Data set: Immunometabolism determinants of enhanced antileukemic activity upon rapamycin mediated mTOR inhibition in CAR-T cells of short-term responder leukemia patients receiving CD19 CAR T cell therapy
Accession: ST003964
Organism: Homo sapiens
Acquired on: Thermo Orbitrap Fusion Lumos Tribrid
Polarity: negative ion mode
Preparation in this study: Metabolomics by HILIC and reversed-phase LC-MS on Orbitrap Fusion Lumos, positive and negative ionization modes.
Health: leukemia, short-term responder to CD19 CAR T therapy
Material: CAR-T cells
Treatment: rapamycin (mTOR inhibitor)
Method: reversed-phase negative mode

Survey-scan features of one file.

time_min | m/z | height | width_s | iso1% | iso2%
3.42 | 102.9488 | 1.2e5 | 174 | - | -
3.47 | 118.9268 | 9.1e4 | 3 | - | -
3.61 | 118.9269 | 8.8e4 | 9 | - | -
3.67 | 118.9268 | 8.7e4 | 4 | - | -
3.73 | 118.9269 | 8.7e4 | 6 | - | -
3.80 | 129.0194 | 7.4e4 | 11 | - | -
3.83 | 118.9269 | 7.8e4 | 5 | - | -
4.13 | 158.9786 | 2.2e5 | 176 | - | -
4.45 | 258.9157 | 1.1e5 | 171 | - | -
4.78 | 209.0604 | 1.3e5 | 11 | 10 | -
4.83 | 242.9434 | 1.0e5 | 162 | - | -
4.83 | 132.8679 | 8.5e4 | 172 | - | -
4.90 | 248.9188 | 1.4e5 | 165 | - | -
4.98 | 188.9077 | 1.1e5 | 172 | - | -
5.05 | 162.8392 | 1.4e5 | 172 | - | -
5.05 | 170.8709 | 8.6e4 | 171 | - | -
5.07 | 160.8421 | 1.5e5 | 129 | - | -
5.15 | 299.9689 | 7.8e4 | 8 | - | -
5.18 | 300.9767 | 1.4e5 | 19 | - | -
5.18 | 290.9479 | 9.3e4 | 18 | - | -
5.18 | 378.9926 | 9.0e4 | 21 | - | -
5.19 | 313.0060 | 1.1e5 | 18 | - | -
5.19 | 387.0007 | 1.1e5 | 19 | - | -
5.19 | 359.9800 | 8.6e4 | 21 | 15 | -
5.20 | 356.0031 | 1.8e5 | 18 | 15 | -
5.22 | 309.9977 | 5.5e5 | 17 | - | -
5.22 | 266.0076 | 2.4e5 | 13 | - | -
5.22 | 279.0552 | 1.7e5 | 14 | - | -
5.23 | 234.0659 | 1.5e5 | 12 | - | -
5.23 | 318.0174 | 1.1e5 | 15 | - | -
5.23 | 369.0373 | 7.9e4 | 16 | - | -
5.24 | 421.0535 | 2.7e5 | 10 | - | -
5.24 | 586.1282 | 2.1e5 | 9 | - | -
5.24 | 291.0186 | 1.7e5 | 15 | - | -
5.24 | 247.9976 | 1.7e5 | 13 | 14 | -
5.24 | 141.9126 | 1.3e5 | 15 | - | -
5.24 | 428.0795 | 8.5e4 | 12 | - | -
5.25 | 433.0830 | 2.8e5 | 10 | 19 | 39
5.25 | 432.0847 | 2.4e5 | 9 | - | -
5.25 | 477.0829 | 1.8e5 | 12 | - | -
5.25 | 355.1155 | 1.6e5 | 9 | 17 | -
5.25 | 421.1273 | 1.2e5 | 10 | 25 | -
5.25 | 251.9920 | 1.0e5 | 9 | - | -
5.25 | 393.0847 | 9.6e4 | 9 | - | -
5.25 | 437.0950 | 9.0e4 | 8 | - | -
5.25 | 104.9281 | 8.7e4 | 9 | - | -
5.26 | 715.2318 | 1.8e5 | 7 | - | -
5.26 | 181.0700 | 1.5e5 | 9 | - | -
5.26 | 506.1611 | 1.2e5 | 8 | 30 | -
5.26 | 293.0143 | 1.2e5 | 13 | - | -
5.26 | 254.0076 | 1.1e5 | 8 | - | -
5.26 | 687.2803 | 1.0e5 | 7 | 31 | -
5.26 | 472.0855 | 7.7e4 | 8 | 27 | 68
5.27 | 439.0902 | 7.1e5 | 9 | 23 | 7
5.27 | 123.9464 | 3.0e5 | 13 | - | -
5.27 | 567.2030 | 2.3e5 | 8 | 34 | 7
5.27 | 148.0485 | 1.9e5 | 10 | - | -
5.27 | 103.9203 | 1.8e5 | 13 | - | -
5.27 | 420.0462 | 1.5e5 | 14 | - | -
5.27 | 714.2382 | 1.2e5 | 7 | - | -
5.27 | 363.0205 | 9.6e4 | 17 | - | -
5.27 | 164.0718 | 9.4e4 | 9 | - | -
5.27 | 627.1547 | 8.6e4 | 8 | 35 | -
5.27 | 595.1546 | 8.2e4 | 9 | - | -
5.27 | 386.0845 | 5.4e5 | 9 | 18 | -
5.27 | 353.1394 | 4.9e5 | 9 | 18 | -
5.27 | 295.0330 | 4.5e5 | 13 | 11 | -
5.27 | 447.1266 | 2.6e5 | 10 | 20 | -
5.27 | 499.0691 | 2.5e5 | 11 | 21 | -
5.27 | 559.1668 | 2.2e5 | 7 | - | -
5.27 | 664.1445 | 2.0e5 | 9 | - | -
5.27 | 301.0501 | 1.9e5 | 14 | - | -
5.27 | 415.1101 | 1.7e5 | 9 | - | -
5.27 | 618.1389 | 1.5e5 | 9 | - | -
5.27 | 507.0774 | 1.5e5 | 10 | 25 | -
5.27 | 498.0620 | 1.4e5 | 14 | - | -
5.27 | 352.0086 | 1.4e5 | 10 | 19 | -
5.27 | 223.0337 | 1.3e5 | 14 | - | -
5.27 | 619.1453 | 1.3e5 | 8 | 29 | 49
5.27 | 399.1324 | 1.2e5 | 9 | 30 | -
5.27 | 423.0519 | 1.1e5 | 11 | - | -
5.27 | 384.0688 | 1.0e5 | 11 | - | -
5.27 | 784.2205 | 9.4e4 | 8 | - | -
5.27 | 553.1599 | 8.8e4 | 8 | 31 | -
5.27 | 548.1561 | 8.4e4 | 8 | - | -
5.27 | 594.1617 | 8.1e4 | 9 | - | -
5.27 | 588.1260 | 7.7e4 | 8 | 23 | -
5.27 | 438.0939 | 7.4e4 | 8 | - | -
5.28 | 317.0181 | 1.2e5 | 14 | - | -
5.28 | 544.0673 | 1.1e5 | 14 | - | -
5.28 | 502.0048 | 8.8e4 | 11 | - | -
5.28 | 401.1211 | 8.7e4 | 10 | - | -
5.29 | 368.9957 | 1.2e5 | 17 | - | -
5.42 | 135.9021 | 8.9e4 | 223 | - | -
5.43 | 215.8685 | 3.2e5 | 220 | - | -
5.43 | 217.8656 | 2.0e5 | 220 | - | -
5.43 | 125.8732 | 1.0e5 | 220 | - | -
5.44 | 236.9289 | 1.4e5 | 224 | - | -
5.48 | 227.8945 | 1.2e5 | 222 | - | -
5.50 | 352.8537 | 2.1e5 | 221 | - | -
5.50 | 225.8974 | 3.4e5 | 222 | - | -
5.50 | 261.8509 | 7.9e4 | 165 | - | -
5.54 | 197.9025 | 8.5e4 | 221 | - | -
5.56 | 205.8398 | 3.3e5 | 219 | - | -
5.56 | 307.8562 | 1.4e5 | 222 | - | -
5.61 | 420.8414 | 9.7e4 | 220 | - | -
5.67 | 257.9135 | 1.2e5 | 223 | - | -
5.68 | 285.9085 | 1.8e5 | 223 | - | -
5.78 | 102.9488 | 1.0e5 | 224 | - | -
5.78 | 229.8743 | 1.0e5 | 221 | - | -
5.79 | 209.9268 | 8.7e4 | 223 | - | -
5.82 | 146.9235 | 7.9e4 | 224 | - | -
5.86 | 239.9030 | 2.9e5 | 223 | - | -
5.86 | 192.9289 | 1.1e5 | 224 | - | -
5.87 | 207.8368 | 3.2e5 | 219 | - | -
5.87 | 315.8640 | 1.1e5 | 222 | - | -
5.87 | 209.8338 | 1.1e5 | 219 | - | -
5.87 | 199.8050 | 8.6e4 | 114 | - | -
5.88 | 303.9137 | 8.5e4 | 223 | - | -
5.97 | 158.9787 | 2.1e5 | 25 | - | -
6.23 | 197.8081 | 2.0e5 | 186 | - | -
6.23 | 371.9009 | 8.8e4 | 221 | - | -
6.25 | 158.9787 | 2.2e5 | 27 | - | -
6.39 | 180.8998 | 1.3e5 | 221 | - | -
6.48 | 258.9157 | 1.1e5 | 221 | - | -
6.53 | 158.9787 | 2.2e5 | 5 | - | -
6.70 | 158.9787 | 2.1e5 | 7 | - | -
6.96 | 158.9787 | 2.1e5 | 16 | - | -
7.39 | 165.0751 | 5.0e5 | 34 | 9 | -
7.40 | 237.0962 | 1.9e5 | 34 | - | -
7.50 | 395.1153 | 2.0e5 | 34 | - | -
7.73 | 114.9517 | 1.5e5 | 150 | - | -
7.75 | 158.9787 | 2.0e5 | 19 | - | -
7.82 | 154.9467 | 8.6e4 | 223 | - | -
7.98 | 170.9416 | 3.1e5 | 224 | - | -
7.98 | 158.9787 | 2.1e5 | 19 | - | -
7.99 | 172.9373 | 1.9e5 | 225 | - | -
7.99 | 195.8111 | 1.6e5 | 186 | - | -
7.99 | 114.9516 | 1.6e5 | 75 | - | -
8.08 | 142.9466 | 1.1e5 | 223 | - | -
8.17 | 200.9332 | 1.8e5 | 224 | - | -
8.18 | 196.9412 | 2.7e5 | 224 | - | -
8.20 | 188.9077 | 1.3e5 | 221 | - | -
8.33 | 199.9363 | 1.6e5 | 224 | - | -
8.36 | 248.9188 | 1.9e5 | 221 | - | -
8.37 | 197.9403 | 2.4e5 | 224 | - | -
8.50 | 751.2330 | 8.5e4 | 6 | 61 | -
8.53 | 247.9625 | 8.0e4 | 66 | - | -
8.55 | 158.9787 | 2.2e5 | 15 | - | -
8.55 | 994.3132 | 1.9e5 | 4 | 77 | -
8.55 | 171.0276 | 8.0e4 | 63 | - | -
8.59 | 334.9114 | 1.0e5 | 220 | - | -
8.63 | 158.9786 | 2.2e5 | 6 | - | -
8.63 | 152.9786 | 1.0e5 | 90 | - | -
8.64 | 154.9743 | 9.4e4 | 89 | - | -
8.65 | 326.9034 | 7.8e4 | 220 | - | -
8.68 | 432.1084 | 2.2e5 | 5 | 19 | -
8.68 | 306.0767 | 1.1e5 | 5 | 13 | -
8.75 | 158.9787 | 2.3e5 | 25 | - | -
8.76 | 256.9552 | 9.0e4 | 115 | - | -
8.77 | 265.8509 | 7.5e4 | 221 | - | -
8.77 | 232.0286 | 6.9e5 | 5 | 9 | 4
8.84 | 327.1280 | 8.7e4 | 4 | 16 | -
8.88 | 218.1034 | 3.9e5 | 4 | 10 | -
8.96 | 432.1084 | 7.7e4 | 5 | 18 | -
8.97 | 146.9612 | 7.8e4 | 226 | - | -
8.99 | 180.9735 | 6.6e5 | 97 | - | -
8.99 | 206.9727 | 2.3e5 | 224 | - | -
8.99 | 230.9560 | 1.5e5 | 82 | - | -
8.99 | 178.9779 | 1.5e5 | 226 | - | -
8.99 | 170.8710 | 1.1e5 | 221 | - | -
9.00 | 242.9435 | 1.2e5 | 221 | - | -
9.02 | 248.9605 | 1.0e5 | 221 | - | -
9.03 | 173.0456 | 8.3e4 | 26 | - | -
9.04 | 219.8455 | 1.0e5 | 222 | - | -
9.04 | 164.8362 | 9.3e4 | 161 | - | -
9.05 | 162.8392 | 2.7e5 | 163 | - | -
9.06 | 160.8422 | 2.9e5 | 155 | - | -
9.07 | 255.8222 | 2.2e5 | 7 | - | -
9.07 | 257.8192 | 2.1e5 | 5 | - | -
9.07 | 309.0278 | 7.9e4 | 3 | - | -
9.07 | 363.9807 | 1.1e5 | 3 | - | -
9.07 | 318.9831 | 1.0e5 | 3 | - | -
9.07 | 326.9909 | 7.9e4 | 3 | - | -
9.07 | 303.0107 | 7.8e4 | 3 | - | -
9.08 | 235.0232 | 3.3e5 | 9 | - | -
9.08 | 267.9982 | 1.3e5 | 9 | - | -
9.08 | 285.9644 | 1.3e5 | 10 | - | -
9.08 | 219.0457 | 1.3e5 | 9 | - | -
9.08 | 166.0510 | 9.1e4 | 24 | - | -
9.08 | 455.0457 | 8.1e4 | 8 | - | -
9.09 | 240.9668 | 2.6e5 | 8 | - | -
9.09 | 105.0742 | 1.5e5 | 2 | - | -
9.09 | 207.0057 | 8.4e4 | 8 | - | -
9.09 | 279.9296 | 7.9e4 | 8 | - | -
9.09 | 129.0194 | 7.7e4 | 19 | - | -
9.10 | 209.0293 | 5.3e5 | 7 | - | -
9.10 | 132.8679 | 1.3e5 | 416 | - | -
9.10 | 248.9747 | 1.2e5 | 9 | - | -
9.11 | 133.0602 | 3.1e5 | 3 | - | -
